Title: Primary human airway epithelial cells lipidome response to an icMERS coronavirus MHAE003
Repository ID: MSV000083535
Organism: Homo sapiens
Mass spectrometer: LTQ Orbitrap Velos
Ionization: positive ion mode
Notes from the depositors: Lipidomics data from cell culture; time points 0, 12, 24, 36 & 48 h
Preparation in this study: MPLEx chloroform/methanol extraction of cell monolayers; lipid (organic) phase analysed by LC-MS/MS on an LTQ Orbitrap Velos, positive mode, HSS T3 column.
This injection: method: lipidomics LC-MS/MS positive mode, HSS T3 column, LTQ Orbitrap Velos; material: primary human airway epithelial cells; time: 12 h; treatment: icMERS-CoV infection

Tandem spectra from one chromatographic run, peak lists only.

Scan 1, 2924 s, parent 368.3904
81.073|223;111.128|221;123.161|167;135.172|344;151.200|97;153.188|121;154.183|121;192.198|70;294.352|191;311.057|1000;312.379|150;327.235|233;333.390|70;351.386|275

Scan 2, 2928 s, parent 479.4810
111.135|563;123.138|780;125.135|656;127.158|124;137.172|523;139.128|383;165.198|572;179.211|504;191.247|298;193.241|1000;277.344|176;417.651|158;435.684|270;460.730|152

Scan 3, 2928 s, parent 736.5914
184.187|25;227.282|745;227.929|94;255.322|1000;256.046|108;359.337|22;387.457|18;390.446|18;549.801|11;550.806|16;551.736|44;595.679|65;718.917|29;719.791|43

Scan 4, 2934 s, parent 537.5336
149.045|630;167.055|205;281.050|368;282.050|525;299.061|823;300.061|1000;344.977|151;345.973|172;359.027|136;360.024|188;415.034|120;416.035|559;419.851|109;478.861|126

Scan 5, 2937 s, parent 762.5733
95.086|27;142.136|25;184.073|1000;185.076|150;186.078|32;301.706|25;396.834|36;400.971|32;577.508|142;591.757|24;601.490|27;667.715|29;744.652|25;756.161|31

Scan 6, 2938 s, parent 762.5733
575.793|159;576.775|159;577.763|1000;578.555|26;603.684|13;621.872|65;701.023|12;704.763|948;705.639|35;719.865|13;730.863|16;744.855|47;745.849|21;746.923|12

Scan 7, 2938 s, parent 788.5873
184.151|246;601.780|128;602.745|154;603.747|1000;604.464|27;605.133|16;730.034|17;730.776|356;770.966|30;771.912|20

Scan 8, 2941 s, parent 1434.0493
704.775|901;705.800|47;718.808|125;728.830|12;729.942|39;730.816|1000;731.978|14;744.168|15;744.902|123;789.956|17;815.966|11;887.924|40;913.894|54;1375.363|69

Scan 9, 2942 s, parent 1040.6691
518.729|43;536.753|255;554.794|35;577.713|16;698.850|58;768.889|23;860.808|126;878.342|21;878.957|86;928.189|15;1004.673|11;1022.922|1000;1024.083|38

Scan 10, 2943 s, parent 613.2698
240.113|13;340.080|213;340.970|17;355.258|14;356.284|23;357.198|31;358.187|35;594.060|28;594.997|54;596.311|1000

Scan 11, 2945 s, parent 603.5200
145.120|167;175.194|143;177.192|339;178.185|163;189.226|150;240.282|286;313.387|496;321.396|155;345.404|785;346.398|1000;347.418|247;528.712|178;529.749|212;585.714|284

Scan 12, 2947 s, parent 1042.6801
498.751|57;536.795|41;537.835|152;538.764|69;556.721|55;821.424|50;860.991|41;862.930|163;880.853|87;950.105|48;951.896|268;994.156|72;1024.931|1000;1025.861|72

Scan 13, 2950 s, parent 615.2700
233.201|79;327.057|39;341.005|81;342.148|206;355.391|89;359.265|145;391.708|34;397.265|54;487.718|33;541.576|46;557.797|71;596.623|153;598.236|1000;599.165|54

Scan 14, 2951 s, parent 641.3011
516.741|165;517.797|139;538.807|168;539.733|183;542.612|103;582.803|96;583.712|171;585.639|1000;595.094|117;596.529|726;606.796|148;622.754|386;623.734|889;624.703|239

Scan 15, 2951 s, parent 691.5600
184.180|1000;185.166|278;186.206|104;672.818|68;673.882|125

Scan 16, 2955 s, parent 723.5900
184.073|1000;185.076|264;186.077|107;540.473|64;664.464|48

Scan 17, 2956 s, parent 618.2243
364.419|81;475.735|56;505.618|196;506.540|81;559.878|105;560.777|138;561.684|139;572.741|87;574.650|72;581.756|112;582.816|79;599.809|1000;600.701|806;601.476|326

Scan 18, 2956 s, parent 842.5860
184.232|121;601.865|67;646.719|49;657.906|1000;680.838|48;766.766|62;783.098|53;783.917|49;806.946|125;808.945|158;810.961|68;824.885|677;825.932|157;833.692|75

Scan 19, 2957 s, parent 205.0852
88.886|970;123.119|424;128.984|173;135.884|946;146.166|1000;147.104|759;188.216|703;190.199|315

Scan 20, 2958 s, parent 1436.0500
704.755|814;705.719|851;706.706|208;718.746|135;719.750|117;730.731|814;731.748|1000;732.766|220;744.827|106;745.786|149;888.847|68;913.940|60;914.879|66;1376.295|64

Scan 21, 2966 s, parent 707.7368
184.127|1000;185.119|184;186.133|96;356.880|42;523.706|67;567.714|108;645.826|62;648.932|45;649.725|32;652.794|77;663.641|164;673.001|38;690.915|660;691.772|94

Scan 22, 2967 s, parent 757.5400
124.999|21;151.998|12;155.009|76;184.073|1000;185.076|317;186.077|193;187.081|22;196.201|13;287.350|13;339.289|112;353.959|12;510.567|14;575.268|13;645.079|12

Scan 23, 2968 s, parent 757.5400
184.155|520;185.199|195;460.691|67;461.651|81;503.474|63;598.853|41;600.607|55;616.759|95;644.906|46;645.880|53;665.852|72;683.808|146;739.765|1000;740.934|131

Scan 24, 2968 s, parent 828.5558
184.065|266;476.503|214;574.537|122;643.744|168;687.812|115;743.826|107;754.722|113;768.632|314;769.561|117;770.925|211;792.946|108;794.930|222;810.799|1000;811.863|117

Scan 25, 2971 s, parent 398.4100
97.101|77;104.045|44;165.035|42;167.088|48;215.749|40;267.143|42;300.327|62;314.308|42;352.377|53;354.372|104;368.388|97;370.403|1000;380.387|725

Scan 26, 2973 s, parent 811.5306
184.179|26;545.656|24;546.739|48;602.830|23;625.754|94;626.748|1000;627.491|67;669.844|31;670.764|190;726.844|19;752.749|22;766.038|19;793.870|120;794.795|55

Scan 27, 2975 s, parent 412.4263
109.101|77;185.189|65;189.016|150;198.043|71;224.901|77;226.201|86;282.314|133;300.325|1000;301.140|662;338.378|135;362.399|76;394.402|353

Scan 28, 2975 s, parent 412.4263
128.059|127;167.162|405;217.201|102;218.112|92;301.368|955;334.300|91;338.667|1000;351.816|117;353.729|264;364.656|113;376.704|392;378.380|116;384.657|203;396.482|114

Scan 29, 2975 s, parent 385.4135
97.065|120;109.065|201;149.045|309;169.981|111;212.236|1000;213.240|323;237.865|124;281.050|321;297.045|272;299.060|728;340.357|230;355.371|254;366.410|202;367.327|123

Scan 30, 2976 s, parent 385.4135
103.098|147;159.207|95;181.230|95;253.225|130;281.271|1000;282.296|265;291.270|115;297.255|206;298.291|112;301.718|141;325.384|247;354.652|196;357.746|135;383.785|191

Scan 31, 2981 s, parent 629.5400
145.165|153;161.192|203;178.229|272;189.220|195;289.305|171;347.411|598;517.697|171;537.788|186;554.870|192;555.745|333;571.738|232;573.773|152;611.792|1000;612.721|209

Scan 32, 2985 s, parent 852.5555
184.160|694;598.584|120;643.856|71;667.821|86;711.929|105;737.930|109;741.857|87;765.915|78;781.456|166;792.829|190;793.919|202;801.923|119;834.834|1000;835.970|87

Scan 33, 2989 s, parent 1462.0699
729.963|24;730.840|931;731.792|1000;732.764|208;744.809|125;745.790|146;746.885|32;815.885|12;816.984|16;913.941|41;914.883|58;915.896|13;1402.393|31;1403.377|19

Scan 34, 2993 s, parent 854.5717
184.209|237;476.445|134;599.714|221;669.786|546;740.320|91;753.777|109;767.790|203;794.944|141;795.873|122;796.851|314;819.016|156;820.949|117;836.853|1000;837.806|296

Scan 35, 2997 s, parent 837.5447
499.496|187;555.550|148;577.912|582;581.682|148;652.775|1000;677.807|178;695.835|160;704.870|141;706.825|211;720.699|145;752.722|921;778.862|374;779.792|199;819.768|911

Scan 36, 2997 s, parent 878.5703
309.319|130;481.716|131;579.357|126;601.787|172;614.804|140;618.667|190;623.590|151;646.130|137;679.806|160;820.256|221;820.923|295;860.966|1000;862.035|214;864.256|249

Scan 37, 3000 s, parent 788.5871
184.105|83;560.515|12;601.812|63;602.835|148;603.726|727;730.774|1000;731.740|15;770.770|23

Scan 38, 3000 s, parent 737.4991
184.177|621;185.234|365;254.212|187;475.427|189;550.659|209;552.811|578;569.913|180;596.763|1000;641.556|261;677.785|310;679.814|473;692.377|363;694.517|223;719.791|655

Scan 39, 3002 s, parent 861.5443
95.086|32;184.073|822;265.009|33;266.252|27;283.018|1000;284.021|322;285.022|184;331.099|30;341.872|27;405.819|27;577.521|55;578.520|100;579.523|180;605.383|30

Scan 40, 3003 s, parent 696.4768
184.073|173;480.236|97;510.245|92;527.255|378;528.257|1000;536.299|261;537.307|94;567.324|88;583.317|180;584.320|842;592.361|259;623.383|82;640.383|281;648.424|232

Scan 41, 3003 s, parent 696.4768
555.731|12;583.587|25;584.546|50;633.759|15;639.617|156;640.620|404;648.684|30;679.639|1000;680.613|55

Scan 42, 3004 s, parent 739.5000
155.124|150;184.134|85;211.124|113;303.376|388;401.418|245;419.380|302;457.448|186;475.476|469;529.675|148;598.777|80;603.774|1000;679.698|133;680.745|241;721.821|208

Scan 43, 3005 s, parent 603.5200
159.209|93;206.240|309;263.290|104;316.191|443;339.409|170;346.423|465;348.774|95;445.707|91;545.695|117;547.544|281;561.717|106;584.765|92;585.755|1000;586.783|181

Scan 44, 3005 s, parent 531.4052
111.130|79;123.032|15;125.135|22;167.161|34;185.223|37;273.283|448;291.268|333;345.341|1000;346.209|35;363.405|21;419.376|39;475.449|125;513.514|586;514.525|12

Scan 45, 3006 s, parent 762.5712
184.098|403;185.079|61;575.746|130;576.714|173;577.692|1000;578.384|49;603.818|49;606.968|45;621.663|185;675.783|30;702.681|32;704.747|310;744.846|191;745.902|74

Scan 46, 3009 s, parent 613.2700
269.336|85;340.209|211;355.176|215;356.193|402;357.211|548;358.183|471;556.750|81;557.621|193;566.757|110;567.797|85;580.441|91;594.711|483;595.705|1000;596.537|958

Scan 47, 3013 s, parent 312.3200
149.193|57;170.190|25;194.163|26;228.256|28;239.267|71;256.271|127;257.320|38;268.338|48;269.259|24;270.282|26;277.327|57;293.687|40;294.362|1000;295.366|295

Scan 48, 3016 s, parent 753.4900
146.981|1000;147.984|27;184.072|93;188.837|17;439.223|38;440.223|19;476.316|16;547.471|163;548.474|212;565.855|15;569.452|587;570.456|710;693.442|249;694.448|390

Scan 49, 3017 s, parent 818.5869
184.111|128;423.460|139;481.852|131;601.859|147;633.827|396;635.703|119;677.834|242;684.232|168;689.185|139;758.195|131;759.810|577;760.732|162;784.951|147;800.750|1000

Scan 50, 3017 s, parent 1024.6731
281.346|21;502.672|18;520.665|339;521.825|19;538.786|80;682.870|57;700.812|46;844.847|131;862.916|105;866.666|30;895.104|19;910.930|20;1006.926|1000;1007.958|25

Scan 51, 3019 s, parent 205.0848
81.000|73;95.102|24;104.914|28;109.100|31;121.077|108;145.153|20;148.948|1000;150.957|13;159.969|14;163.158|77;164.090|61;183.912|23;188.224|33

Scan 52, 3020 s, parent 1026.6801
520.745|48;521.663|96;522.690|163;540.737|56;847.039|27;864.042|46;864.893|108;896.850|35;912.928|31;926.399|26;995.058|50;1006.269|34;1008.931|1000;1009.910|65

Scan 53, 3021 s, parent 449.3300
99.109|244;113.122|301;135.159|251;142.063|256;191.229|256;291.360|1000;377.670|364;419.857|470;430.957|675;433.285|273

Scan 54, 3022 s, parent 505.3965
282.213|29;283.242|28;393.472|34;417.436|48;449.480|113;459.560|81;460.542|39;461.767|45;473.507|52;475.692|42;477.660|56;486.682|64;487.582|1000;488.583|90

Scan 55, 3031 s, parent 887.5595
120.962|48;170.805|50;184.073|1000;204.050|47;262.006|54;265.717|57;283.019|209;345.275|80;627.534|423;777.276|51;867.426|52

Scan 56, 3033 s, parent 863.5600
520.832|148;521.798|387;538.847|81;539.850|48;577.798|78;581.579|43;601.987|45;603.831|220;683.932|49;718.848|43;731.893|179;732.883|601;806.022|50;846.007|1000

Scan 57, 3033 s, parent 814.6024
184.166|475;185.072|26;255.317|25;550.574|21;601.731|22;627.974|145;628.800|96;629.830|1000;630.944|24;693.737|29;756.867|108;782.889|24;796.777|189;797.765|37

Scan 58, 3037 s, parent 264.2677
64.000|113;124.114|1000;135.997|228;139.089|193;150.005|303;164.140|198;172.209|302;175.161|105;178.071|289;179.200|215;204.178|892;214.013|147;223.050|181;248.125|203

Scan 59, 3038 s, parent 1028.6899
283.321|68;521.746|117;522.546|115;524.675|110;627.715|92;685.859|66;703.911|67;728.866|63;864.808|65;866.916|94;997.192|150;1009.030|111;1011.000|1000;1011.932|249

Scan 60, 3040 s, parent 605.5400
135.115|94;149.194|93;165.207|69;266.327|1000;267.313|151;304.357|67;321.374|445;322.376|509;530.696|418;531.706|129;548.738|83;549.559|111;586.754|70;587.736|141
